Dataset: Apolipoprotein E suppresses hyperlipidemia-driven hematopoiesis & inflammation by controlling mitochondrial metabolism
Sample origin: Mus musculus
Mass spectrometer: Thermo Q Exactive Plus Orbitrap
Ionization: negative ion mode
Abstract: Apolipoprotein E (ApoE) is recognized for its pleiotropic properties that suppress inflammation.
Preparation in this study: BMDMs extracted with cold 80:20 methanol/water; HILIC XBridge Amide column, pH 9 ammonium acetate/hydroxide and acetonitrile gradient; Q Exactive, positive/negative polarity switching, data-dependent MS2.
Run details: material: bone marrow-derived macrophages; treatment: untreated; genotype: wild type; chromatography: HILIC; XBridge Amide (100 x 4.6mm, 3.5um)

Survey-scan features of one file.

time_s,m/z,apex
231,223.171,3.9e5
231,230.119,3.7e5
231,250.983,3.2e5
231,319.156,2.9e5
231,233.103,2.9e5
231,259.083,1.5e5
232,287.187,1.2e6
232,269.176,1.2e6
232,289.166,1.1e6
232,143.072,1.0e6
232,156.997,1.0e6
232,251.133,1.0e6
232,275.150,9.3e5
232,557.291,8.5e5
232,509.290,7.5e5
232,317.198,7.0e5
232,401.088,6.7e5
232,313.166,6.6e5
232,207.071,6.1e5
232,155.108,6.1e5
232,235.102,5.9e5
232,275.114,5.8e5
232,243.088,5.6e5
232,531.273,5.6e5
232,267.124,5.5e5
232,299.151,5.3e5
232,279.127,5.1e5
232,293.140,5.1e5
232,331.177,4.5e5
232,329.162,4.4e5
232,303.146,4.2e5
232,281.142,4.1e5
232,193.018,4.1e5
232,247.119,4.0e5
232,524.279,3.9e5
232,315.146,3.8e5
232,180.034,3.8e5
232,309.138,3.6e5
232,321.184,3.4e5
232,301.239,3.4e5
232,287.114,3.3e5
232,361.224,3.3e5
232,131.072,3.1e5
232,251.142,3.0e5
232,313.144,3.0e5
232,379.180,2.8e5
232,291.145,2.7e5
232,153.092,2.7e5
232,237.150,2.6e5
232,373.224,2.5e5
232,345.193,2.5e5
232,359.208,2.4e5
232,359.245,2.2e5
232,319.177,2.0e5
232,299.114,2.0e5
232,195.067,2.0e5
232,375.204,1.9e5
232,274.138,1.9e5
232,319.141,1.6e5
232,251.060,1.6e5
234,289.130,1.2e6
234,248.060,1.1e6
234,217.109,1.0e6
234,261.135,9.8e5
234,582.380,9.8e5
234,365.119,9.6e5
234,259.119,9.4e5
234,554.348,9.2e5
234,305.161,8.6e5
234,197.082,8.5e5
234,197.119,8.3e5
234,225.114,8.1e5
234,271.119,7.9e5
234,179.072,7.9e5
234,175.098,7.6e5
234,231.088,7.3e5
234,289.102,6.4e5
234,283.156,6.2e5
234,127.113,6.1e5
234,323.154,6.0e5
234,480.311,5.8e5
234,247.156,5.6e5
234,291.118,5.6e5
234,303.182,5.6e5
234,126.936,5.4e5
234,436.284,5.3e5
234,451.307,5.3e5
234,149.061,5.2e5
234,329.177,5.2e5
234,261.171,5.2e5
234,301.166,5.1e5
234,365.165,5.1e5
234,125.097,4.8e5
234,205.087,4.7e5
234,383.209,4.6e5
234,203.093,4.6e5
234,200.093,4.5e5
234,349.134,4.4e5
234,343.214,4.3e5
234,362.102,4.1e5
234,317.161,4.0e5
234,219.124,4.0e5
234,315.126,3.9e5
234,187.062,3.7e5
234,229.072,3.6e5
234,165.023,3.6e5
234,337.169,3.5e5
234,167.108,3.5e5
234,113.061,3.4e5
234,289.202,3.2e5
234,217.072,3.2e5
234,401.256,3.1e5
234,335.187,3.1e5
234,223.135,2.9e5
234,233.140,2.9e5
234,303.218,2.8e5
234,387.240,2.8e5
234,275.187,2.8e5
234,357.193,2.6e5
234,277.130,2.6e5
234,295.122,2.6e5
234,203.057,2.5e5
234,253.108,2.4e5
234,149.038,2.4e5
234,219.103,2.1e5
234,269.104,2.0e5
234,169.051,1.9e5
234,359.172,1.8e5
234,371.209,1.8e5
234,191.072,1.8e5
234,237.127,1.8e5
234,399.240,1.8e5
234,127.040,1.6e5
234,117.056,1.5e5
234,124.992,1.4e5
236,307.113,1.2e6
236,155.035,1.0e6
236,343.090,5.7e5
236,619.292,3.8e5
236,161.082,3.7e5
236,162.839,3.4e5
236,189.077,3.0e5
236,237.077,2.8e5
236,297.101,2.0e5
237,208.935,8.6e5
237,84.952,4.0e5
239,357.156,8.0e5
239,167.932,6.7e5
239,134.865,4.6e5
239,119.947,3.8e5
239,235.954,3.6e5
239,160.842,2.5e5
239,327.087,2.5e5
239,425.124,2.1e5
239,328.141,2.0e5
239,136.863,1.8e5
239,332.136,1.7e5
239,118.970,1.5e5
239,294.157,1.2e5
239,137.025,9.0e4
239,219.067,7.6e4
241,201.026,1.2e6
241,216.881,7.4e5
241,114.936,7.2e5
241,132.868,6.9e5
241,153.869,5.9e5
241,190.860,3.9e5
241,218.877,3.8e5
241,155.866,3.6e5
241,316.141,3.5e5
241,182.930,3.4e5
241,132.947,2.7e5
241,223.020,1.7e5
241,362.715,1.6e5
241,189.858,1.6e5
241,306.120,1.5e5
241,306.156,9.1e4
241,61.020,7.0e4
243,158.989,5.4e5
243,224.827,2.8e5
243,222.830,2.6e5
243,158.912,2.1e5
243,83.025,1.4e5
243,135.921,1.2e5
243,167.878,8.5e4
243,116.026,8.2e4
244,217.879,5.3e5
244,156.999,2.7e5
244,219.875,2.1e5
244,191.057,6.4e4
246,145.051,2.2e5
246,136.049,1.1e5
246,243.502,1.0e5
248,209.938,6.5e5
248,209.934,2.7e5
248,62.001,2.4e5
248,197.093,1.2e5
248,416.023,1.2e5
248,113.025,8.7e4
248,139.052,8.6e4
